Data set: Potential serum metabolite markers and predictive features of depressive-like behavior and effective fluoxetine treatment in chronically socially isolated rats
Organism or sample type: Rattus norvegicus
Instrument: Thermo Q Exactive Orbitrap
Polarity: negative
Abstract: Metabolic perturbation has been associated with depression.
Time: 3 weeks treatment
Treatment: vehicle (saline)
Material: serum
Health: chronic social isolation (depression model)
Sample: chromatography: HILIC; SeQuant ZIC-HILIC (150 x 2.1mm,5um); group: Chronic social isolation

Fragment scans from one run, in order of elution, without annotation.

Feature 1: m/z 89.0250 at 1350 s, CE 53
89.025 | 1.00
71.014 | 0.03
87.010 | 0.03

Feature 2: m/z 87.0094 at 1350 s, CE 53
87.009 | 1.00
76.275 | 0.20
80.752 | 0.20
70.370 | 0.19
71.153 | 0.18
55.397 | 0.16

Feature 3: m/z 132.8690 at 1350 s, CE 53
132.869 | 1.00
87.819 | 0.14
51.674 | 0.13
103.805 | 0.12
73.338 | 0.12
94.596 | 0.12
81.511 | 0.11

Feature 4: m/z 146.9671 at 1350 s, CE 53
61.988 | 1.00
87.926 | 0.07
102.950 | 0.06
89.025 | 0.06
64.009 | 0.04

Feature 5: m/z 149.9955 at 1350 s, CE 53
106.006 | 1.00
59.194 | 0.75
60.357 | 0.74
55.252 | 0.73

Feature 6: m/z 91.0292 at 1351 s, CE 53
91.029 | 1.00
77.596 | 0.27
51.171 | 0.27
86.071 | 0.25
63.285 | 0.24
77.159 | 0.24
61.179 | 0.24

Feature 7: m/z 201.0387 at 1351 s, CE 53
89.025 | 1.00
86.615 | 0.56
163.499 | 0.54
134.768 | 0.53
56.823 | 0.52
95.324 | 0.51
66.365 | 0.47
74.299 | 0.47
98.493 | 0.47
88.513 | 0.46
68.141 | 0.42
71.336 | 0.41
50.539 | 0.41

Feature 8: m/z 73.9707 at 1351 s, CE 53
66.818 | 1.00
64.362 | 0.98

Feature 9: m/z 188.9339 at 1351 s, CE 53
101.075 | 1.00
108.179 | 0.91
65.521 | 0.88
182.710 | 0.85
66.269 | 0.75
58.382 | 0.74
64.850 | 0.69
50.854 | 0.65
51.082 | 0.63
59.400 | 0.61

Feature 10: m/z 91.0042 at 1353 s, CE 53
83.937 | 1.00
75.296 | 0.98
50.183 | 0.81
60.452 | 0.77
59.397 | 0.77

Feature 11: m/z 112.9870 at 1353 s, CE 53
68.996 | 1.00
91.974 | 0.12
82.045 | 0.11
61.073 | 0.10

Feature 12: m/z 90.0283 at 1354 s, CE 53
90.028 | 1.00
66.697 | 0.05

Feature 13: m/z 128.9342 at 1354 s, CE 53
84.944 | 1.00
114.484 | 0.36
78.294 | 0.36
68.349 | 0.33
116.097 | 0.32
78.586 | 0.30

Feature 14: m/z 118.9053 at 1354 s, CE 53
103.247 | 1.00
59.014 | 0.90
54.024 | 0.86
90.332 | 0.84
69.591 | 0.82
82.480 | 0.82
65.174 | 0.81

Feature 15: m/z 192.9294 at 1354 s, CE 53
137.162 | 1.00

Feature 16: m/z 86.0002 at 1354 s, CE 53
86.000 | 1.00
77.870 | 0.53
61.684 | 0.45
61.431 | 0.45
58.949 | 0.44

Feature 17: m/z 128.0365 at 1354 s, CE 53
125.113 | 1.00
123.952 | 0.84
59.901 | 0.75
56.962 | 0.73

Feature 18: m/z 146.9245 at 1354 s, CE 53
61.988 | 1.00
89.025 | 0.10
87.926 | 0.07
92.126 | 0.05
71.047 | 0.04

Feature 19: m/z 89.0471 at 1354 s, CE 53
71.014 | 1.00
87.009 | 0.48

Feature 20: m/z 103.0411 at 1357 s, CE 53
59.014 | 1.00
103.041 | 0.44
73.030 | 0.33
57.034 | 0.27
63.037 | 0.19

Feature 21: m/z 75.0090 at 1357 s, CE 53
75.009 | 1.00
73.102 | 0.11

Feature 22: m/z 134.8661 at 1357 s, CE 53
134.867 | 1.00
91.975 | 0.11
125.466 | 0.11
51.445 | 0.09
74.079 | 0.09
115.454 | 0.09

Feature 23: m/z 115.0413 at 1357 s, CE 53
83.508 | 1.00
100.672 | 0.95
66.174 | 0.89
104.069 | 0.86
62.641 | 0.76
60.481 | 0.74
70.172 | 0.73
64.125 | 0.72

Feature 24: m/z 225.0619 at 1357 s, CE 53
188.249 | 1.00
137.583 | 0.98
81.211 | 0.97
197.696 | 0.93
62.810 | 0.90
58.933 | 0.89
51.288 | 0.86
58.930 | 0.83
78.442 | 0.82
73.264 | 0.80
55.178 | 0.79
51.868 | 0.79
53.889 | 0.76
54.293 | 0.73

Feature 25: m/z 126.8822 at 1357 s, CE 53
82.947 | 1.00
91.974 | 0.42
54.203 | 0.31
59.001 | 0.25

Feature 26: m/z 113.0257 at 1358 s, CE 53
68.996 | 1.00
72.632 | 0.16
109.583 | 0.15
97.460 | 0.14
65.648 | 0.12
53.143 | 0.12
71.609 | 0.12

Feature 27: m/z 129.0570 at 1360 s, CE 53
84.943 | 1.00
61.554 | 0.43
94.414 | 0.42
51.819 | 0.38
52.876 | 0.32

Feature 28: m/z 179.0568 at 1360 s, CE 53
57.975 | 1.00
122.896 | 0.77
106.937 | 0.64
90.934 | 0.53

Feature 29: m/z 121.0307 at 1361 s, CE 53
121.031 | 1.00
73.214 | 0.22
87.861 | 0.20
91.371 | 0.19
76.258 | 0.19
108.199 | 0.17
68.258 | 0.16
59.046 | 0.15

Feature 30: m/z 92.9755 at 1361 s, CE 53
93.010 | 1.00

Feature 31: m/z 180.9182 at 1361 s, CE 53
109.863 | 1.00
139.069 | 0.94
62.521 | 0.81
57.700 | 0.76
55.199 | 0.73
50.208 | 0.67

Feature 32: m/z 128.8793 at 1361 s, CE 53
84.944 | 1.00
111.069 | 0.67
53.129 | 0.65
125.680 | 0.63
99.782 | 0.62
105.288 | 0.59
100.896 | 0.58
71.298 | 0.55
61.434 | 0.55
53.180 | 0.52
66.212 | 0.52

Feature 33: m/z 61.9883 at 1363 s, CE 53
61.988 | 1.00

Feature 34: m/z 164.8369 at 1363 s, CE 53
164.837 | 1.00
50.294 | 0.45
66.825 | 0.44
67.616 | 0.39

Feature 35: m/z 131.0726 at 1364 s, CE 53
85.066 | 1.00
131.073 | 0.69
97.020 | 0.44
70.021 | 0.41

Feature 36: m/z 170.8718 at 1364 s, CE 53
126.882 | 1.00
93.357 | 0.50
97.536 | 0.47
115.005 | 0.42
111.648 | 0.39
115.184 | 0.38
101.180 | 0.38
133.168 | 0.38
138.744 | 0.37
86.435 | 0.37
64.488 | 0.35
64.395 | 0.34
53.811 | 0.30
51.605 | 0.30

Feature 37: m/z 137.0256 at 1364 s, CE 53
93.035 | 1.00
91.975 | 0.23
74.938 | 0.17
62.068 | 0.17
73.037 | 0.17

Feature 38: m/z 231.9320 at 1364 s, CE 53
95.645 | 1.00
99.019 | 0.95
169.029 | 0.95
95.467 | 0.93
80.226 | 0.93
100.288 | 0.89
95.262 | 0.84
119.483 | 0.81
57.340 | 0.74

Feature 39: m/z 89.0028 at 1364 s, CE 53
71.014 | 1.00
87.009 | 0.89
72.993 | 0.24

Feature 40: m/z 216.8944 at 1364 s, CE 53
91.975 | 1.00
137.151 | 1.00
187.173 | 0.87
112.858 | 0.83
53.037 | 0.75
62.055 | 0.69

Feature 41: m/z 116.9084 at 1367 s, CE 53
99.927 | 1.00
71.050 | 0.52

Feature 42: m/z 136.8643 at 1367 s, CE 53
93.036 | 1.00
136.864 | 0.90
88.131 | 0.30
118.386 | 0.27
130.434 | 0.27
118.512 | 0.27
58.460 | 0.23

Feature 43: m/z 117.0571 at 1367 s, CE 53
99.927 | 1.00
97.927 | 0.46
82.894 | 0.46
103.990 | 0.46

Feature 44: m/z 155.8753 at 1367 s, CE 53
57.976 | 1.00
91.975 | 0.42
155.876 | 0.29
152.990 | 0.22
61.054 | 0.21
76.010 | 0.21

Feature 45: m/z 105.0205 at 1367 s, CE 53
102.976 | 1.00
53.793 | 0.99
59.014 | 0.88
59.609 | 0.88
67.807 | 0.87
88.146 | 0.86
59.063 | 0.85
50.374 | 0.84
72.131 | 0.81

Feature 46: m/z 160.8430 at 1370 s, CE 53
160.843 | 1.00
59.014 | 0.39
144.015 | 0.38
73.030 | 0.33
85.075 | 0.28
90.029 | 0.26

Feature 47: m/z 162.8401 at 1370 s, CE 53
162.840 | 1.00
141.153 | 0.18
106.976 | 0.14
62.968 | 0.12

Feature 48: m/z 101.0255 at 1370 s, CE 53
73.030 | 1.00
50.017 | 0.93
56.911 | 0.88
59.014 | 0.86

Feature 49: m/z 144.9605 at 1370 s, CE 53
87.926 | 1.00
108.018 | 1.00
87.009 | 0.92
75.902 | 0.80

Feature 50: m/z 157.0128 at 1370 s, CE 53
89.025 | 1.00
60.135 | 0.43
84.775 | 0.43
60.145 | 0.43
54.881 | 0.42
58.016 | 0.42
67.199 | 0.40

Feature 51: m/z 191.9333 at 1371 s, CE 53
61.988 | 1.00
71.020 | 0.93
96.134 | 0.90
54.944 | 0.89
91.971 | 0.85
